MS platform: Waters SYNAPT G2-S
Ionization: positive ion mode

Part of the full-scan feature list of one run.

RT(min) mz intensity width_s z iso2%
0.76 188.092 1.7e3 5 - -
0.76 314.036 1.7e3 7 - -
0.76 225.089 1.3e3 8 - -
0.76 398.068 9.8e2 4 - -
0.76 404.998 9.2e2 7 - -
0.76 197.079 6.0e2 5 - -
0.78 224.091 4.4e3 6 - -
0.78 114.055 3.9e3 9 - -
0.78 127.061 3.4e3 5 - -
0.78 259.104 1.7e3 5 - -
0.78 241.130 1.4e3 11 - -
0.78 238.072 1.4e3 13 - -
0.78 244.130 1.2e3 6 - -
0.78 231.145 1.2e3 8 - -
0.78 199.022 9.2e2 10 - -
0.78 167.119 8.6e2 6 - -
0.78 232.118 7.5e2 11 - -
0.78 197.006 7.4e2 6 - -
0.78 274.139 3.7e2 10 - -
0.80 240.096 6.5e3 7 - -
0.80 496.165 3.3e3 5 - -
0.80 501.120 3.0e3 4 - -
0.80 201.088 2.8e3 5 - -
0.80 115.087 2.5e3 6 - -
0.80 316.104 2.4e3 6 - -
0.80 220.130 2.3e3 5 - -
0.80 180.102 2.3e3 5 - -
0.80 274.103 2.2e3 8 - -
0.80 135.006 1.8e3 4 - -
0.80 334.114 1.6e3 5 - -
0.80 154.073 1.4e3 5 - -
0.80 303.119 1.2e3 5 - -
0.80 499.117 9.3e2 7 - -
0.80 246.041 8.1e2 7 - -
0.80 136.040 7.1e2 9 - -
0.80 183.076 7.1e2 13 - -
0.80 177.034 5.4e2 8 - -
0.80 298.053 4.7e2 8 - -
0.80 391.020 3.9e2 8 - -
0.81 158.129 6.9e3 5 - -
